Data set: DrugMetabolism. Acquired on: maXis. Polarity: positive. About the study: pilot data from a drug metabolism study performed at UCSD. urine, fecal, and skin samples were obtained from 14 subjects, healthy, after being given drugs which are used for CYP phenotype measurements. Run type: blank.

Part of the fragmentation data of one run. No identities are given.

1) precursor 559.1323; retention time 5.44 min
96.9191 1
165.1635 1
223.0657 5
224.0707 2
225.0663 5
227.0432 1
227.0823 2
233.0920 1
281.0504 1
298.0841 1
301.0649 1
350.2252 1
355.0671 1
357.0709 5
358.0608 1
361.0047 1
371.1006 2
372.1037 2
372.1600 1
373.0663 1
373.1062 6
374.6962 1
375.0944 2
376.0772 1
450.1143 1
498.2486 1
512.0075 1
559.1323 100

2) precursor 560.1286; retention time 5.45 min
109.0975 7
205.9258 6
282.2785 6
285.0091 7
299.0606 6
299.0997 9
327.1740 5
330.0829 7
335.8615 8
358.0675 9
370.7717 8
372.1042 7
374.0824 6
431.0761 5
457.6758 5
512.0469 6
535.2527 6
541.3420 6
546.5580 6
558.5139 10
560.1317 100

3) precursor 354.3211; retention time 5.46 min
80.0206 8
105.0374 8
107.0403 10
113.0739 10
131.0892 19
147.0809 8
148.0800 12
153.1086 7
161.0977 6
202.1101 6
234.0675 7
235.2381 6
269.9774 6
295.2769 11
309.2962 7
313.2907 34
314.2321 9
314.2956 15
331.2043 10
331.3025 100
331.8365 11
332.2997 10
332.3224 7
333.3139 14
341.2390 7
347.1764 7
349.3180 12
354.3242 43

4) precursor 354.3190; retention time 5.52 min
112.1147 7
131.0913 14
139.1499 7
162.9058 6
181.9582 6
191.1504 8
201.8759 5
218.1967 6
245.2308 5
273.8269 5
285.2618 5
295.2643 5
308.1133 5
308.8720 5
313.2939 29
315.2922 10
329.2809 11
331.3032 100
332.3114 18
333.2956 5
349.3248 6
352.3665 6

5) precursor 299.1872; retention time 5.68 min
141.1246 46
183.0804 100
184.1320 38
196.1086 44
202.8943 52
214.8685 40
226.0760 74
233.8976 82
235.8977 40
271.0739 34
276.8983 36

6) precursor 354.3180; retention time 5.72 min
79.0183 5
83.0174 4
99.0581 5
103.0707 5
113.0779 5
115.9665 6
117.0701 8
118.0709 5
149.0992 6
165.0906 7
203.9645 4
237.1526 6
242.1948 4
267.0683 4
310.3215 6
312.0837 3
313.2893 23
314.2953 4
315.2890 7
329.1605 5
331.3036 100
332.3066 16
332.9961 4
333.2893 5
339.1589 5
349.3113 6
354.3183 75

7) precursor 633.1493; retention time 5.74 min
223.0651 5
224.0656 3
225.0570 3
285.0153 1
287.0048 1
299.0747 4
300.0703 1
301.0571 3
343.0259 1
355.0718 6
356.0715 5
357.0678 9
358.0742 4
371.1009 3
372.1015 11
373.1047 8
374.1022 4
375.0987 2
376.0915 1
429.0865 1
431.0833 2
445.1208 2
445.3910 1
446.1270 1
447.1176 2
448.1135 2
629.3389 1
633.1483 100

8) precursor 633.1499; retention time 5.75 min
223.0687 5
224.0663 3
225.0603 2
237.0211 1
282.0390 2
297.0851 3
299.0704 3
300.0645 2
301.0619 1
355.0669 5
356.0763 3
357.0697 9
358.0664 4
359.0396 2
359.0680 3
361.0267 1
371.0969 7
372.1033 7
373.1005 8
374.0869 2
374.1046 2
429.0847 1
431.0846 2
445.1227 2
447.1166 3
550.0435 1
579.5254 2
633.1511 100

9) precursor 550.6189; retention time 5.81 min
153.0913 62
186.0605 68
211.9954 68
239.0375 52
239.0852 42
253.9519 42
268.9962 68
293.0122 78
305.1382 82
329.0010 42
385.0297 62
385.1872 48
411.2801 60
437.2471 55
437.8204 55
438.2256 42
447.3934 48
465.0608 40
466.9778 100
488.0242 52
488.6747 55
490.2708 45
493.9996 52
517.5416 45
529.3825 50
547.4813 48
548.2619 40

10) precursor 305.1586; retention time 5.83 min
123.1143 6
145.0976 4
168.1109 5
184.9534 6
202.8620 4
211.8884 6
227.1443 5
239.9157 6
256.9035 6
262.8791 6
268.8859 5
280.9016 11
305.1575 100

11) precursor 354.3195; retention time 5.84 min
77.0022 19
93.0351 8
97.0107 6
99.0580 8
113.0730 10
127.0976 10
147.0834 8
161.1063 8
191.1292 5
203.0182 8
257.2343 6
267.2543 6
289.2606 7
295.2874 10
311.2815 11
313.2866 34
315.2940 5
317.1366 6
329.8029 8
330.3061 5
331.3078 100
332.3089 36
333.3084 5
349.3171 5
351.3008 7
352.1828 9
352.3379 5
354.3238 57

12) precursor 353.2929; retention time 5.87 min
77.0034 10
79.0198 12
95.0115 19
99.0406 9
100.0630 7
101.0414 8
121.0663 8
125.1252 10
131.0868 9
147.0800 16
165.0554 8
176.1258 9
185.0306 8
207.0221 9
228.8737 7
245.2461 9
255.0801 8
255.2115 9
295.2803 36
297.1122 8
298.9930 10
313.2870 54
314.2996 19
331.3053 100
332.3080 10
337.1313 7
349.3134 32
351.2164 14

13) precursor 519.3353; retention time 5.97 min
139.0433 7
147.1062 10
190.9077 6
235.0534 27
236.0538 7
274.1299 7
291.1137 11
293.9040 5
301.1562 5
316.0691 8
347.1771 59
348.1822 21
359.1393 10
375.2916 7
393.1624 7
403.2426 56
404.2485 17
433.9962 6
444.2762 6
455.8961 9
459.3011 100
460.3083 19
468.8172 7
481.2819 19
481.8025 6
498.3672 5
517.1064 5
517.3632 7

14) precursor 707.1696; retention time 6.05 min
223.0640 4
225.0477 3
225.0610 4
267.0016 3
283.0502 4
285.0239 3
297.0848 4
299.0731 5
301.0518 3
355.0694 3
356.0689 3
357.0762 4
359.0280 6
361.0243 3
371.1018 7
372.1067 13
373.1082 4
374.0998 4
429.0908 4
430.0926 4
431.0852 6
432.0861 3
445.1199 7
446.1275 4
447.1241 4
448.1169 3
683.0863 3
707.1685 100

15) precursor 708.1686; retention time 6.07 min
169.0348 3
169.0546 3
223.0660 2
224.0647 6
225.0332 3
252.8703 2
265.1034 2
298.0858 4
299.0682 3
300.0676 2
355.0813 4
357.0718 7
358.0725 7
359.0495 3
361.0233 3
362.0241 5
364.0202 2
371.0976 4
371.1235 4
372.0978 2
373.0991 6
374.1357 3
431.0843 4
446.1265 4
447.0823 3
448.1316 3
449.1086 4
708.1702 100

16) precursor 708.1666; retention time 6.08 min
161.0216 7
224.0770 5
240.1090 6
286.9998 5
299.0701 7
300.0851 7
356.0725 10
357.0676 8
358.0658 7
371.0703 5
373.0956 17
374.0664 5
391.1068 4
402.0169 4
406.0521 4
411.3005 4
427.2253 5
429.1598 5
431.0829 16
432.0822 5
447.1305 6
466.9887 4
490.7697 5
522.1408 5
571.3163 4
686.5134 6
695.0076 5
708.1715 100

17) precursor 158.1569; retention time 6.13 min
92.9467 9
102.0878 20
115.9617 29
117.9595 21
135.9658 7
158.1539 100

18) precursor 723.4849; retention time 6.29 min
208.9135 6
370.1323 6
383.1483 9
440.2092 8
493.2387 7
495.2686 37
496.2555 12
497.2626 10
500.9437 6
551.3211 52
552.3204 10
553.3425 7
580.6499 7
587.9315 6
607.3918 65
608.3882 33
608.4354 7
609.4006 8
612.0383 5
615.9735 8
663.0018 7
663.4515 100
664.4580 72
665.4618 17
665.5641 6
685.4290 33
686.4802 10
687.4631 6

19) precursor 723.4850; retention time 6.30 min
307.1111 2
327.0768 4
364.1530 2
377.0260 3
383.1388 6
439.2055 16
440.2624 3
445.3373 2
460.9263 2
495.2665 26
496.2732 6
535.0952 2
549.0282 2
551.3282 31
552.2769 3
552.3204 7
607.3911 48
608.3937 24
608.4456 2
609.4042 6
613.4252 2
663.4529 100
663.5663 3
664.4521 42
665.4641 9
666.4346 2
685.4337 36
686.4348 9

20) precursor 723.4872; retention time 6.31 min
383.1231 4
439.2132 6
495.2679 23
496.2731 6
497.2641 3
551.3300 33
552.3357 9
553.3362 4
607.3909 40
608.3510 3
608.3959 11
663.4537 100
664.4564 42
665.4671 11
666.4579 2
685.4352 19
686.4459 6
703.4410 2

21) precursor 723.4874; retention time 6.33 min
383.1430 2
439.2024 6
495.2660 15
496.2720 3
551.3297 20
552.3326 11
607.3925 30
608.3948 14
609.3963 3
663.4533 100
664.4559 49
665.4621 8
666.4687 3
685.4339 25
686.4341 7

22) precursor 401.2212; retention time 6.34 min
133.9758 15
140.9909 12
231.0064 14
264.2666 8
278.0834 13
308.9797 9
349.9970 13
351.8266 12
352.6782 100
353.1808 82
353.6790 90
354.1835 44
355.1466 11
355.9906 10
357.9869 10
366.9987 11
367.9804 9
376.9955 11
377.9370 9
378.0072 27
387.0043 24
388.0077 12
389.7090 23
390.7044 19
391.7079 17
399.1425 13
399.2715 13
399.3135 16

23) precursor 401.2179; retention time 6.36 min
89.0583 5
101.0555 6
147.1131 6
248.9160 6
258.7794 6
271.1159 16
294.2466 6
299.1649 11
304.3500 5
309.1632 5
321.8055 5
325.1358 7
336.9037 6
344.6653 15
345.6716 6
352.6783 100
353.1827 26
353.6811 11
354.1722 7
354.6763 9
361.6946 5
373.1972 7
378.0045 6
378.9876 11
387.0272 8
389.7166 14
399.2269 6
399.3065 6

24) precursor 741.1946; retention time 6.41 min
149.0434 19
167.0548 8
225.0439 24
239.0931 21
266.9996 9
281.0496 19
296.1082 7
299.0616 100
300.0641 27
301.0609 25
313.1115 6
344.9793 12
355.0662 34
356.0747 17
357.0670 10
359.0317 49
360.0345 12
361.0267 9
369.1160 10
373.0811 7
415.0323 29
416.0378 19
429.0912 42
430.0916 30
431.0828 27
503.1053 84
504.1111 36
505.1086 27

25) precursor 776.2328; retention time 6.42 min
167.0562 10
223.0603 26
224.0634 8
225.0468 19
239.0988 12
267.0010 9
283.0319 11
285.0070 16
297.0836 32
299.0615 42
300.0620 10
301.0627 10
355.0714 99
356.0714 19
357.0708 14
359.0289 36
360.0260 13
371.1035 100
372.1004 31
373.1011 30
429.0825 36
430.0916 20
445.1208 57
446.1243 27
503.1103 23
504.1190 10
505.1055 10
663.4549 9

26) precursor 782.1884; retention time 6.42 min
223.0615 15
267.9944 8
268.9902 12
286.0150 9
299.0649 17
300.0609 9
301.0633 15
329.1274 8
355.0740 11
356.0705 25
357.0724 16
358.0641 8
360.0306 8
371.1057 34
372.1037 26
373.0988 31
374.1035 18
429.1002 16
430.0877 17
431.0929 10
432.1398 6
445.1096 9
447.1110 15
448.1359 6
507.1003 7
663.4484 7
743.1851 9
782.1842 100

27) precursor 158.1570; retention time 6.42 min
115.9637 5
133.9744 10
148.9656 12
158.1543 100

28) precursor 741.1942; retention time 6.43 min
147.0664 8
167.0543 21
221.0838 8
225.0411 14
239.0952 33
240.0903 7
281.0507 20
285.0143 11
299.0627 100
300.0631 30
301.0655 13
341.0174 9
344.9768 7
355.0700 31
356.0696 9
357.0755 10
359.0285 31
360.0354 9
415.0404 12
416.0400 16
417.0325 11
429.0892 55
430.0898 34
431.0860 10
503.1083 59
504.1062 25
505.1042 29
506.1120 8

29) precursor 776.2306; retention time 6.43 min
223.0644 30
224.0677 10
225.0456 13
281.0524 10
285.0153 11
297.0797 17
299.0628 43
300.0647 10
301.0573 6
355.0710 52
356.0721 28
357.0716 6
359.0262 26
371.1019 100
372.1026 38
373.1029 13
415.0341 9
429.0901 43
430.0903 19
431.0863 8
445.1224 37
446.1208 10
503.1043 9
504.1100 8
519.1320 7
520.1373 6
742.2000 6
776.2421 10

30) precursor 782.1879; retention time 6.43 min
202.8781 8
223.0674 9
225.0413 10
268.9841 9
282.0566 9
299.0677 11
300.0702 9
355.0739 32
356.0711 28
357.0689 25
361.0221 24
371.1062 16
372.0979 13
373.1043 25
374.1007 24
375.0932 9
375.1259 15
429.0980 8
431.0847 13
432.0852 16
433.0854 9
445.1229 8
446.1176 9
447.1164 18
448.1231 8
505.0940 18
780.5447 9
782.1862 100
